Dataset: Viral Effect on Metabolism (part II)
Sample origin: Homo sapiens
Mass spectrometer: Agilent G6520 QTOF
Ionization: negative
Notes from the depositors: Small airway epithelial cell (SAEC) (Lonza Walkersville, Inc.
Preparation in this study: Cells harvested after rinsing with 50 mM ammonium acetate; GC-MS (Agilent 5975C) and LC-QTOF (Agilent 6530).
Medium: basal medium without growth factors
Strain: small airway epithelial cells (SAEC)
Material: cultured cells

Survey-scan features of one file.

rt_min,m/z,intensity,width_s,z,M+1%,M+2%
28.99,341.044,1.8e3,5,-,-,-
28.99,291.117,1.8e3,5,-,-,-
28.99,408.300,1.5e3,4,-,-,-
28.99,336.915,1.4e3,5,-,-,-
28.99,261.140,1.3e3,5,-,-,-
28.99,361.205,1.3e3,4,-,-,-
28.99,233.936,1.2e3,5,-,-,-
29.01,271.042,4.0e3,6,-,-,-
29.01,275.120,3.3e3,5,-,-,-
29.01,275.234,2.9e3,6,1,21,-
29.01,202.066,2.9e3,6,-,-,-
29.01,211.076,2.0e3,6,-,-,-
29.01,220.077,2.0e3,6,-,-,-
29.01,266.165,2.0e3,6,-,-,-
29.01,156.962,1.9e3,6,-,-,-
29.01,258.935,1.8e3,6,-,-,-
29.01,345.104,1.8e3,5,-,-,-
29.01,254.035,1.8e3,6,-,-,-
29.01,261.071,1.6e3,5,-,-,-
29.01,391.256,1.4e3,6,-,-,-
29.01,199.182,1.3e3,6,-,-,-
29.03,256.249,2.8e3,6,-,-,-
29.03,262.088,2.2e3,6,-,-,-
29.03,307.027,2.1e3,6,-,-,-
29.03,463.304,1.5e3,6,-,-,-
29.03,208.947,1.4e3,6,-,-,-
29.04,173.969,3.8e3,6,-,-,-
29.04,181.004,2.5e3,6,-,-,-
29.04,192.081,1.9e3,4,-,-,-
29.04,143.117,1.5e3,6,-,-,-
29.04,241.229,1.3e3,6,-,-,-
29.09,407.279,3.8e3,94,1,35,-
29.09,275.220,2.7e3,76,-,-,-
29.09,337.235,2.0e3,35,-,-,-
29.09,591.337,1.6e3,70,-,-,-
29.09,347.012,1.6e3,29,-,-,-
29.09,199.170,1.4e3,16,-,-,-
29.11,581.368,3.6e3,127,-,-,-
29.11,366.055,1.7e3,5,-,-,-
29.11,352.089,1.4e3,20,-,-,-
29.11,269.044,1.4e3,7,-,-,-
29.13,312.987,2.6e3,161,-,-,-
29.13,390.251,2.4e3,71,-,-,-
29.13,414.252,2.2e3,174,-,-,-
29.13,266.152,1.8e3,30,-,-,-
29.13,194.984,1.2e3,19,-,-,-
29.14,215.035,1.8e3,12,-,-,-
29.14,258.922,1.8e3,145,-,-,-
29.14,361.190,1.5e3,77,-,-,-
29.14,365.240,1.5e3,22,-,-,-
29.14,391.239,1.5e3,15,-,-,-
29.14,599.377,1.4e3,49,-,-,-
29.18,336.898,1.2e3,86,-,-,-
29.18,178.046,1.2e3,82,-,-,-
29.19,235.181,2.8e3,183,-,-,-
29.19,341.030,2.0e3,11,-,-,-
29.21,461.291,2.2e3,55,-,-,-
29.21,292.891,1.9e3,97,-,-,-
29.21,287.046,1.4e3,95,-,-,-
29.21,235.047,1.4e3,13,-,-,-
29.21,489.298,1.2e3,10,-,-,-
29.23,291.102,2.3e3,64,-,-,-
29.24,447.273,2.5e3,154,-,-,-
29.24,473.285,1.9e3,111,-,-,-
29.24,178.987,1.3e3,15,-,-,-
29.26,191.021,1.7e3,64,-,-,-
29.26,446.272,1.2e3,16,-,-,-
29.28,186.977,1.6e3,11,-,-,-
29.28,248.056,1.4e3,7,-,-,-
29.28,609.357,1.4e3,55,-,-,-
29.28,372.111,1.2e3,33,-,-,-
29.29,261.129,1.6e3,18,-,-,-
29.31,194.941,2.6e3,13,-,-,-
29.33,418.251,1.8e3,66,-,-,-
29.33,366.054,1.4e3,100,-,-,-
29.34,263.102,1.5e3,45,-,-,-
29.34,145.035,1.2e3,32,-,-,-
29.36,174.957,2.9e3,145,-,-,-
29.36,248.052,1.6e3,22,-,-,-
29.36,608.382,1.5e3,127,-,-,-
29.38,448.265,2.2e3,92,-,-,-
29.38,435.278,1.6e3,42,-,-,-
29.39,196.996,2.6e3,46,-,-,-
29.39,156.950,2.1e3,45,-,-,-
29.39,269.043,1.5e3,20,-,-,-
29.39,591.333,1.4e3,21,-,-,-
29.39,235.043,1.3e3,5,-,-,-
29.43,237.092,1.9e3,126,-,-,-
29.43,489.299,1.3e3,9,-,-,-
29.44,341.031,1.5e3,15,-,-,-
29.44,391.239,1.3e3,34,-,-,-
29.44,460.295,1.2e3,27,-,-,-
29.46,449.285,2.0e3,90,-,-,-
29.46,194.983,1.3e3,38,-,-,-
29.46,365.245,1.2e3,7,-,-,-
29.48,263.042,2.5e3,34,-,-,-
29.53,208.935,1.5e3,33,-,-,-
29.53,286.912,1.4e3,252,-,-,-
29.53,369.096,1.4e3,17,-,-,-
29.53,463.285,1.3e3,12,-,-,-
29.53,254.073,1.2e3,32,-,-,-
29.54,287.102,1.3e3,10,-,-,-
29.58,254.023,1.7e3,80,-,-,-
29.59,372.109,1.3e3,18,-,-,-
29.61,276.049,1.4e3,38,-,-,-
29.63,476.314,1.3e3,17,-,-,-
29.63,430.248,1.2e3,35,-,-,-
29.64,277.051,1.2e3,10,-,-,-
29.68,330.985,4.3e3,202,-,-,-
29.68,248.054,1.9e3,22,-,-,-
29.68,489.301,1.4e3,18,-,-,-
29.68,377.191,1.3e3,23,-,-,-
29.69,397.137,1.6e3,85,-,-,-
29.71,155.947,2.3e3,116,-,-,-
29.71,352.092,1.3e3,18,-,-,-
29.74,261.127,1.6e3,106,-,-,-
29.76,266.151,1.8e3,123,-,-,-
29.79,262.075,2.1e3,120,-,-,-
29.79,199.170,1.7e3,54,-,-,-
29.79,117.000,1.5e3,146,-,-,-
29.79,463.286,1.3e3,39,-,-,-
29.81,220.065,2.3e3,129,-,-,-
29.81,132.997,2.2e3,238,-,-,-
29.83,380.978,2.2e3,16,-,-,-
29.84,318.148,1.7e3,59,-,-,-
29.88,196.996,2.3e3,61,-,-,-
29.89,263.040,2.3e3,8,-,-,-
29.89,435.277,1.5e3,34,-,-,-
29.91,156.950,1.9e3,50,-,-,-
29.91,234.050,1.8e3,55,-,-,-
29.91,365.252,1.5e3,9,-,-,-
29.91,277.055,1.4e3,12,-,-,-
29.93,286.048,2.1e3,77,-,-,-
29.94,275.106,3.2e3,318,-,-,-
29.96,344.993,1.9e3,67,-,-,-
29.96,475.299,1.5e3,78,-,-,-
29.98,304.169,1.4e3,54,-,-,-
29.99,269.247,1.6e3,56,-,-,-
29.99,287.101,1.3e3,19,-,-,-
30.01,352.088,1.3e3,22,-,-,-
30.04,253.218,2.5e3,69,-,-,-
30.04,461.296,1.9e3,7,-,-,-
30.06,334.144,1.8e3,175,-,-,-
30.06,276.049,1.4e3,58,-,-,-
30.06,365.246,1.2e3,22,-,-,-
30.08,609.357,1.2e3,35,-,-,-
30.11,235.046,1.4e3,28,-,-,-
30.11,404.230,1.2e3,39,-,-,-
30.13,171.103,1.4e3,130,-,-,-
30.13,423.097,1.3e3,98,-,-,-
30.14,397.134,1.3e3,7,-,-,-
30.18,234.049,1.8e3,43,-,-,-
30.19,418.249,1.4e3,24,-,-,-
30.24,248.055,1.6e3,9,-,-,-
30.24,254.075,1.4e3,38,-,-,-
30.24,361.193,1.3e3,14,-,-,-
30.26,446.275,1.3e3,18,-,-,-
30.29,369.099,1.5e3,61,-,-,-
30.29,195.038,1.4e3,36,-,-,-
30.31,391.235,1.3e3,17,-,-,-
30.31,194.986,1.2e3,17,-,-,-
30.33,263.101,1.6e3,29,-,-,-
30.34,489.293,1.3e3,23,-,-,-
30.36,341.028,1.9e3,101,-,-,-
30.43,263.041,2.8e3,32,-,-,-
30.43,248.053,1.9e3,62,-,-,-
30.44,157.032,1.2e3,44,-,-,-
30.44,326.020,1.2e3,27,-,-,-
30.49,307.013,2.3e3,87,-,-,-
30.53,286.047,1.8e3,37,-,-,-
30.53,377.193,1.4e3,41,-,-,-
30.53,361.190,1.2e3,92,-,-,-
30.53,316.062,1.2e3,46,-,-,-
30.54,311.167,1.4e3,13,-,-,-
30.56,263.044,2.4e3,27,-,-,-
30.58,176.983,1.3e3,96,-,-,-
30.58,116.073,1.2e3,35,-,-,-
30.63,287.100,1.3e3,67,-,-,-
30.64,276.052,1.2e3,7,-,-,-
30.64,418.249,1.2e3,22,-,-,-
30.66,312.989,2.1e3,18,-,-,-
30.66,449.284,1.4e3,48,-,-,-
30.68,327.016,2.3e3,109,-,-,-
30.68,391.240,1.3e3,14,-,-,-
30.69,254.023,1.4e3,38,-,-,-
30.74,352.091,1.4e3,71,-,-,-
30.81,390.250,1.5e3,45,-,-,-
30.83,195.040,1.5e3,20,-,-,-
30.83,254.024,1.2e3,8,-,-,-
30.83,304.169,1.2e3,49,-,-,-
30.84,383.121,1.6e3,61,-,-,-
30.84,176.982,1.2e3,12,-,-,-
30.86,156.952,1.3e3,8,-,-,-
30.88,448.263,1.9e3,162,-,-,-
30.89,196.995,2.1e3,18,-,-,-
30.89,277.056,1.2e3,14,-,-,-
30.96,307.014,2.4e3,51,-,-,-
30.96,263.102,1.7e3,62,-,-,-
30.96,347.012,1.2e3,81,-,-,-
30.96,530.966,1.2e3,147,-,-,-
30.98,269.044,2.1e3,151,-,-,-
30.98,311.169,1.4e3,58,-,-,-
30.98,366.052,1.4e3,9,-,-,-
31.01,461.288,1.4e3,25,-,-,-
31.01,145.033,1.3e3,176,-,-,-
31.04,195.035,1.3e3,9,-,-,-
31.06,755.455,1.3e3,44,-,-,-
31.08,248.054,2.1e3,14,-,-,-
31.08,344.996,1.5e3,29,-,-,-
31.08,372.111,1.3e3,94,-,-,-
31.09,234.050,2.0e3,54,-,-,-
31.09,132.011,1.3e3,13,-,-,-
31.13,286.047,1.8e3,71,-,-,-
31.13,286.915,1.2e3,14,-,-,-
31.14,397.135,1.6e3,50,-,-,-
31.14,235.047,1.3e3,9,-,-,-
31.14,423.103,1.2e3,6,-,-,-
31.16,369.100,1.3e3,53,-,-,-
31.19,365.250,1.4e3,19,-,-,-
31.21,195.041,1.3e3,18,-,-,-
31.23,134.974,1.2e3,67,-,-,-
31.24,156.950,1.6e3,21,-,-,-
31.28,271.026,3.2e3,24,1,21,-
31.28,275.216,1.2e3,12,-,-,-
31.29,254.023,1.5e3,12,-,-,-
31.33,461.287,1.4e3,4,-,-,-
31.39,237.092,1.7e3,64,-,-,-
31.39,461.290,1.6e3,121,-,-,-
31.39,365.255,1.2e3,23,-,-,-
31.39,372.106,1.2e3,7,-,-,-
31.41,372.111,1.3e3,35,-,-,-
31.43,434.289,1.4e3,49,-,-,-
31.44,235.043,1.3e3,11,-,-,-
31.46,196.997,2.1e3,45,-,-,-
31.51,271.026,2.7e3,65,-,-,-
31.51,449.283,1.2e3,66,-,-,-
31.53,307.010,2.2e3,13,-,-,-
31.53,208.935,1.6e3,53,-,-,-
31.54,230.992,3.4e3,46,-,-,-
31.54,237.089,1.5e3,12,-,-,-
31.54,254.023,1.5e3,30,-,-,-
31.56,263.042,2.7e3,61,-,-,-
31.56,277.050,1.5e3,19,-,-,-
31.58,254.073,1.2e3,61,-,-,-
31.59,307.014,2.0e3,22,-,-,-
31.59,204.913,1.4e3,87,-,-,-
31.61,291.102,2.3e3,109,-,-,-
31.63,344.994,1.4e3,23,-,-,-
31.64,397.139,1.3e3,31,-,-,-
31.64,365.249,1.3e3,6,-,-,-
31.64,352.092,1.3e3,8,-,-,-
31.64,418.250,1.2e3,42,-,-,-
31.68,195.041,1.3e3,11,-,-,-
31.68,277.054,1.3e3,8,-,-,-
31.68,194.985,1.2e3,23,-,-,-
31.68,390.251,1.2e3,16,-,-,-
31.71,248.054,1.9e3,16,-,-,-
31.71,287.100,1.6e3,95,-,-,-
31.71,443.088,1.2e3,56,-,-,-
31.73,473.286,1.5e3,60,-,-,-
31.74,366.053,1.7e3,128,-,-,-
31.76,235.042,1.5e3,11,-,-,-
31.79,397.134,1.4e3,10,-,-,-
31.79,345.002,1.3e3,6,-,-,-
31.83,276.050,1.3e3,87,-,-,-
31.86,365.256,1.4e3,30,-,-,-
31.86,257.047,1.2e3,35,-,-,-
31.88,263.105,1.4e3,12,-,-,-
31.89,301.070,1.2e3,6,-,-,-
31.91,984.991,1.3e3,49,-,-,-
31.93,312.989,1.8e3,64,-,-,-
31.93,269.247,1.6e3,104,-,-,-
31.93,176.983,1.3e3,52,-,-,-
31.93,194.983,1.3e3,18,-,-,-
31.94,116.998,1.3e3,26,-,-,-
31.94,434.289,1.3e3,10,-,-,-
31.98,372.110,1.3e3,20,-,-,-
31.98,383.121,1.3e3,16,-,-,-
31.99,344.996,1.5e3,26,-,-,-
31.99,347.089,1.2e3,16,-,-,-
32.01,183.008,1.5e3,198,-,-,-
32.03,254.024,1.3e3,20,-,-,-
32.04,414.253,1.8e3,16,-,-,-
32.04,397.136,1.5e3,21,-,-,-
32.04,480.972,1.4e3,9,-,-,-
32.08,174.956,2.0e3,18,-,-,-
32.08,235.045,1.4e3,43,-,-,-
32.09,390.249,1.2e3,116,-,-,-
32.13,276.053,1.2e3,10,-,-,-
32.16,196.996,1.7e3,27,-,-,-
32.19,186.975,1.4e3,27,-,-,-
32.23,263.042,2.7e3,44,-,-,-
32.23,262.073,1.6e3,10,-,-,-
32.24,210.922,1.4e3,60,-,-,-
32.26,234.048,2.2e3,80,-,-,-
32.26,269.045,1.8e3,12,-,-,-
32.26,263.099,1.4e3,37,-,-,-
32.31,194.057,1.6e3,155,-,-,-
32.33,174.957,2.0e3,141,-,-,-
32.33,301.071,1.3e3,58,-,-,-
32.33,277.050,1.2e3,15,-,-,-
32.34,257.043,1.5e3,8,-,-,-
32.36,344.999,1.7e3,6,-,-,-
32.36,365.262,1.3e3,6,-,-,-
32.36,208.933,1.2e3,7,-,-,-
32.44,174.959,1.7e3,7,-,-,-
32.44,234.051,1.6e3,7,-,-,-
32.48,208.935,1.6e3,76,-,-,-
32.53,156.950,1.3e3,11,-,-,-
32.53,258.924,1.2e3,9,-,-,-
32.53,361.190,1.2e3,66,-,-,-
32.54,383.120,1.5e3,28,-,-,-
32.54,352.088,1.4e3,68,-,-,-
32.56,235.043,1.2e3,6,-,-,-
32.58,311.169,1.9e3,95,-,-,-
32.58,286.047,1.7e3,139,-,-,-
32.58,334.144,1.6e3,174,-,-,-
32.58,137.028,1.2e3,134,-,-,-
32.59,271.020,2.5e3,6,-,-,-
32.59,257.046,1.5e3,48,-,-,-
32.59,369.100,1.3e3,37,-,-,-
32.59,365.256,1.3e3,15,-,-,-
32.59,473.283,1.3e3,51,-,-,-
32.61,263.042,2.6e3,67,-,-,-
32.61,194.985,1.5e3,65,-,-,-
32.64,449.288,1.4e3,10,-,-,-
32.64,195.041,1.3e3,23,-,-,-
32.64,276.049,1.3e3,42,-,-,-
32.66,196.998,1.6e3,21,-,-,-
32.66,119.137,1.2e3,14,-,-,-
32.68,271.024,2.5e3,12,-,-,-
32.68,372.110,1.5e3,31,-,-,-
32.71,248.054,2.3e3,50,-,-,-
32.73,289.120,1.2e3,17,-,-,-
32.74,269.245,1.2e3,7,-,-,-
32.78,291.101,2.0e3,121,-,-,-
32.78,258.920,1.4e3,25,-,-,-
32.81,312.987,1.7e3,15,-,-,-
32.81,186.974,1.4e3,44,-,-,-
32.83,261.125,1.2e3,42,-,-,-
32.84,199.169,1.6e3,22,-,-,-
32.86,116.999,1.5e3,143,-,-,-
32.86,377.185,1.2e3,6,-,-,-
32.88,125.008,1.3e3,53,-,-,-
32.89,220.065,2.4e3,149,-,-,-
32.89,459.305,1.2e3,15,-,-,-
32.89,186.976,1.2e3,20,-,-,-
32.91,196.995,1.8e3,28,-,-,-
32.91,235.044,1.5e3,30,-,-,-
32.94,473.289,1.3e3,15,-,-,-
32.98,254.023,1.5e3,111,-,-,-
32.99,265.029,1.5e3,17,-,-,-
32.99,325.187,1.4e3,12,-,-,-
33.01,237.091,1.6e3,109,-,-,-
33.01,365.260,1.5e3,8,-,-,-
33.03,383.120,1.4e3,38,-,-,-
33.03,352.089,1.3e3,17,-,-,-
33.08,271.027,2.6e3,25,-,-,-
33.08,276.048,1.4e3,51,-,-,-
33.08,244.988,1.2e3,9,-,-,-
33.13,325.183,1.4e3,56,-,-,-
33.13,372.112,1.4e3,21,-,-,-
33.14,287.101,1.3e3,7,-,-,-
33.16,347.013,1.3e3,51,-,-,-
33.21,257.045,1.5e3,48,-,-,-
33.21,263.102,1.4e3,39,-,-,-
33.23,196.995,1.7e3,14,-,-,-
33.26,344.991,1.5e3,62,-,-,-
33.26,261.125,1.2e3,26,-,-,-
33.28,473.289,1.3e3,20,-,-,-
33.29,248.053,2.0e3,37,-,-,-
33.31,265.031,1.2e3,16,-,-,-
33.33,432.259,2.2e3,8,-,-,-
33.33,196.997,1.9e3,41,-,-,-
33.33,171.101,1.2e3,16,-,-,-
33.34,208.934,1.5e3,13,-,-,-
33.36,473.283,1.4e3,81,-,-,-
33.38,311.168,1.3e3,34,-,-,-
33.41,383.121,1.6e3,77,-,-,-
33.41,316.064,1.2e3,110,-,-,-
33.43,235.046,1.4e3,15,-,-,-
33.44,186.975,1.4e3,48,-,-,-
33.44,366.052,1.4e3,74,-,-,-
33.44,244.987,1.3e3,29,-,-,-
33.44,195.043,1.2e3,9,-,-,-
33.46,194.056,1.8e3,37,-,-,-
33.48,119.137,1.2e3,14,-,-,-
33.51,365.259,1.3e3,9,-,-,-
33.56,235.044,1.6e3,20,-,-,-
33.59,461.287,1.4e3,40,-,-,-
33.59,369.103,1.3e3,11,-,-,-
33.61,397.136,1.5e3,130,1,30,-
33.61,258.921,1.3e3,31,-,-,-
33.63,271.028,2.1e3,10,-,-,-
33.63,372.109,1.4e3,74,-,-,-
33.63,418.250,1.3e3,44,-,-,-
33.66,156.951,1.5e3,47,-,-,-
33.68,271.024,2.6e3,21,-,-,-
33.69,330.984,2.8e3,67,-,-,-
33.71,391.085,1.2e3,126,-,-,-
